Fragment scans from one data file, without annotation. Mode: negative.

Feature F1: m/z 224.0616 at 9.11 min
mz 96.9608 abund 118
mz 224.0616 abund 999

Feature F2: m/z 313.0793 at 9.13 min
mz 91.0230 abund 606
mz 93.0024 abund 49
mz 126.9053 abund 999
mz 253.1102 abund 346
mz 297.0476 abund 31

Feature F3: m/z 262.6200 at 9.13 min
mz 96.9611 abund 150
mz 130.0172 abund 395
mz 131.0135 abund 999
mz 218.0308 abund 214
mz 219.0274 abund 198
mz 242.9857 abund 96
mz 244.0273 abund 107
mz 245.0237 abund 98

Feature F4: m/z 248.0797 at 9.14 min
mz 88.9129 abund 8
mz 111.9153 abund 10
mz 129.8979 abund 10
mz 183.9647 abund 11
mz 184.0015 abund 92
mz 218.0306 abund 39
mz 248.0798 abund 999

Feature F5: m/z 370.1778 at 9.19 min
mz 96.9610 abund 999
mz 97.9604 abund 26
mz 98.9569 abund 78
mz 370.1776 abund 409

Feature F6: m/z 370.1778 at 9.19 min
mz 96.9610 abund 999
mz 97.9604 abund 26
mz 98.9569 abund 78
mz 370.1776 abund 409

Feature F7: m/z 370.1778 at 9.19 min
mz 96.9610 abund 999
mz 97.9604 abund 26
mz 98.9569 abund 78
mz 370.1776 abund 409

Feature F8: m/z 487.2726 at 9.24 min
mz 391.2851 abund 999
mz 392.2892 abund 76

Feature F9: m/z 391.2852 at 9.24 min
mz 286.9923 abund 5
mz 391.2853 abund 999

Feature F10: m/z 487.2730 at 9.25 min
mz 391.2852 abund 999
mz 392.2884 abund 96

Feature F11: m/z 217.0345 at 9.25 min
mz 174.9924 abund 999
mz 189.0078 abund 37
mz 217.0346 abund 657

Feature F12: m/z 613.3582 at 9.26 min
mz 80.9740 abund 5
mz 369.7420 abund 7
mz 380.4522 abund 7
mz 399.1784 abund 6
mz 519.8757 abund 7
mz 592.3140 abund 7
mz 613.3590 abund 999

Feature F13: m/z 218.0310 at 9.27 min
mz 86.0108 abund 5
mz 87.0072 abund 15
mz 174.9924 abund 13
mz 175.9954 abund 24
mz 200.0206 abund 6
mz 218.0310 abund 999

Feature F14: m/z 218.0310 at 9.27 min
mz 86.0108 abund 5
mz 87.0072 abund 15
mz 174.9924 abund 13
mz 175.9954 abund 24
mz 200.0206 abund 6
mz 218.0310 abund 999

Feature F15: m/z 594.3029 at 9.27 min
mz 141.0172 abund 999
mz 438.2628 abund 51

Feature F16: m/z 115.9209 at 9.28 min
mz 99.9270 abund 692
mz 115.9210 abund 999

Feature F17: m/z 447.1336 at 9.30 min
mz 447.1339 abund 999

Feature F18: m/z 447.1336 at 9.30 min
mz 447.1339 abund 999

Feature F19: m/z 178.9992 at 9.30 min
mz 92.9964 abund 316
mz 96.9608 abund 76
mz 121.0293 abund 172
mz 148.8358 abund 73
mz 154.1719 abund 72
mz 158.9873 abund 110
mz 164.9840 abund 983
mz 178.9996 abund 999

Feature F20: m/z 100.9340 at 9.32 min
mz 83.9313 abund 6
mz 100.9340 abund 999

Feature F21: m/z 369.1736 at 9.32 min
mz 96.9607 abund 26
mz 369.1736 abund 999

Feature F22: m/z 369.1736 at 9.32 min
mz 96.9607 abund 26
mz 369.1736 abund 999

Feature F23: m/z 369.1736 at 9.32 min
mz 96.9607 abund 26
mz 369.1736 abund 999

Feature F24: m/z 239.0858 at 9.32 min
mz 96.9612 abund 117
mz 195.1030 abund 13
mz 239.0857 abund 999

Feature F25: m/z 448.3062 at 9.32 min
mz 447.1340 abund 7
mz 448.1375 abund 26
mz 448.3063 abund 999

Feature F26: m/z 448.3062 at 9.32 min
mz 447.1340 abund 7
mz 448.1375 abund 26
mz 448.3063 abund 999

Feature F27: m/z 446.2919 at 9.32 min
mz 446.2920 abund 999

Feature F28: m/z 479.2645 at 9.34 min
mz 177.0771 abund 63
mz 182.0838 abund 40
mz 196.8187 abund 43
mz 197.0124 abund 51
mz 217.0031 abund 55
mz 246.0732 abund 50
mz 252.1621 abund 47
mz 277.1807 abund 971
mz 278.1833 abund 82
mz 376.7101 abund 46
mz 389.2333 abund 999
mz 390.2354 abund 66
mz 437.2531 abund 93
mz 479.2627 abund 507

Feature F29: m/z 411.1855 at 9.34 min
mz 79.9581 abund 26
mz 96.9612 abund 999
mz 411.1859 abund 39

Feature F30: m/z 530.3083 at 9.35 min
mz 448.3062 abund 999
mz 449.3105 abund 85
mz 452.2767 abund 58
mz 470.2881 abund 372
mz 471.2927 abund 30
mz 530.3090 abund 117

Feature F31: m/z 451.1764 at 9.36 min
mz 227.2017 abund 33
mz 369.1735 abund 999
mz 370.1764 abund 70
mz 391.2850 abund 25

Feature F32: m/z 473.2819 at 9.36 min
mz 108.0324 abund 5
mz 118.9440 abund 5
mz 211.2506 abund 6
mz 228.7944 abund 6
mz 248.1441 abund 5
mz 277.2170 abund 6
mz 328.9828 abund 8
mz 348.9904 abund 10
mz 353.3167 abund 6
mz 382.1095 abund 6
mz 391.2841 abund 9
mz 392.9988 abund 6
mz 473.2821 abund 999

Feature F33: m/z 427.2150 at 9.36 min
mz 175.2028 abund 5
mz 342.9790 abund 18
mz 366.9787 abund 5
mz 427.2153 abund 999

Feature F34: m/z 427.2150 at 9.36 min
mz 175.2028 abund 5
mz 342.9790 abund 18
mz 366.9787 abund 5
mz 427.2153 abund 999

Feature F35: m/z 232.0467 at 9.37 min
mz 79.9578 abund 78
mz 80.9656 abund 61
mz 91.0194 abund 15
mz 96.9610 abund 58
mz 120.8530 abund 14
mz 130.0172 abund 71
mz 165.0393 abund 13
mz 172.0276 abund 121
mz 173.0241 abund 21
mz 175.7957 abund 15
mz 229.1913 abund 16
mz 232.0464 abund 999

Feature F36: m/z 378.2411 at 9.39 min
mz 78.9594 abund 999
mz 378.2411 abund 885

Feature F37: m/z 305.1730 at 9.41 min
mz 141.0169 abund 999
mz 223.1702 abund 619
mz 244.9842 abund 21
mz 264.9895 abund 66
mz 272.9376 abund 24
mz 290.9473 abund 91
mz 305.1737 abund 36

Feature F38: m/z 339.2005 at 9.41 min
mz 183.0124 abund 15
mz 296.0107 abund 17
mz 298.9922 abund 8
mz 339.2007 abund 999

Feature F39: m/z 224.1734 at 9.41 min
mz 79.9577 abund 39
mz 96.9608 abund 999

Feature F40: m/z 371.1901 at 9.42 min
mz 96.9611 abund 999
mz 98.9569 abund 167
mz 98.9654 abund 23
mz 371.1913 abund 372

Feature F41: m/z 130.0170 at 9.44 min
mz 99.9268 abund 61
mz 100.9342 abund 677
mz 115.9207 abund 999

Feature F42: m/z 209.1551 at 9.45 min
mz 76.0508 abund 42
mz 92.9968 abund 54
mz 125.0019 abund 45
mz 126.9053 abund 72
mz 127.1031 abund 39
mz 131.0137 abund 52
mz 145.0299 abund 49
mz 183.9988 abund 46
mz 209.1550 abund 999

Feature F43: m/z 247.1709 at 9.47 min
mz 246.9054 abund 8
mz 247.0828 abund 11
mz 247.1708 abund 999

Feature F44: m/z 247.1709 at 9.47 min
mz 246.9054 abund 8
mz 247.0828 abund 11
mz 247.1708 abund 999

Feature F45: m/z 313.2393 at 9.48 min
mz 91.0229 abund 40
mz 126.9053 abund 999
mz 129.0923 abund 32
mz 183.1394 abund 83
mz 201.1135 abund 48
mz 253.1102 abund 318
mz 292.9849 abund 29
mz 295.2280 abund 51
mz 313.2394 abund 689

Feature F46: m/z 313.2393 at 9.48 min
mz 91.0229 abund 40
mz 126.9053 abund 999
mz 129.0923 abund 32
mz 183.1394 abund 83
mz 201.1135 abund 48
mz 253.1102 abund 318
mz 292.9849 abund 29
mz 295.2280 abund 51
mz 313.2394 abund 689

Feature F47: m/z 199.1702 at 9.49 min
mz 198.9544 abund 13
mz 199.0066 abund 5
mz 199.1702 abund 999

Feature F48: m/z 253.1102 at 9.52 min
mz 76.9705 abund 36
mz 78.9662 abund 144
mz 79.9818 abund 38
mz 81.0754 abund 42
mz 96.9774 abund 230
mz 100.0726 abund 38
mz 104.0066 abund 34
mz 119.0174 abund 34
mz 119.8714 abund 33
mz 204.9903 abund 46
mz 233.1038 abund 999
mz 235.0995 abund 50

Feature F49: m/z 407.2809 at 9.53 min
mz 407.2810 abund 999

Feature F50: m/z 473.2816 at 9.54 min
mz 328.9824 abund 16
mz 348.9890 abund 6
mz 391.2852 abund 52
mz 473.2823 abund 999

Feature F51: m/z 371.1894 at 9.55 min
mz 370.1767 abund 19
mz 371.1895 abund 999

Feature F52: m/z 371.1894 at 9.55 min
mz 370.1767 abund 19
mz 371.1895 abund 999

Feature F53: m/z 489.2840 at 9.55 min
mz 407.2811 abund 850
mz 408.2845 abund 20
mz 429.2627 abund 171
mz 489.2839 abund 999

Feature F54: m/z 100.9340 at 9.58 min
mz 83.9313 abund 6
mz 100.9341 abund 999

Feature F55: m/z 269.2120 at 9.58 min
mz 248.9784 abund 11
mz 266.1944 abund 5
mz 269.2119 abund 999

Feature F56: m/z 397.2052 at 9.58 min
mz 96.9608 abund 87
mz 197.0718 abund 30
mz 254.9064 abund 6
mz 289.1096 abund 6
mz 397.2051 abund 999

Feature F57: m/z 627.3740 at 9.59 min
mz 79.9451 abund 8
mz 103.0644 abund 8
mz 103.9569 abund 8
mz 113.9056 abund 9
mz 176.9675 abund 9
mz 205.8749 abund 12
mz 217.0021 abund 64
mz 225.0694 abund 10
mz 265.9988 abund 10
mz 287.7332 abund 10
mz 315.9501 abund 9
mz 406.9748 abund 10
mz 485.5538 abund 10
mz 487.9571 abund 9
mz 520.8610 abund 10
mz 600.6392 abund 10
mz 607.1063 abund 11
mz 618.5402 abund 11
mz 627.3747 abund 999

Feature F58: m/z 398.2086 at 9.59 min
mz 96.9608 abund 103
mz 197.0715 abund 14
mz 198.0753 abund 7
mz 398.2084 abund 999

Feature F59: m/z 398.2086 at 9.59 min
mz 96.9608 abund 103
mz 197.0715 abund 14
mz 198.0753 abund 7
mz 398.2084 abund 999

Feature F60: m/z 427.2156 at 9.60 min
mz 75.8898 abund 6
mz 77.9176 abund 7
mz 96.9608 abund 10
mz 169.8461 abund 6
mz 181.0069 abund 7
mz 212.9104 abund 7
mz 367.1801 abund 13
mz 398.2405 abund 7
mz 400.9775 abund 8
mz 427.2154 abund 999
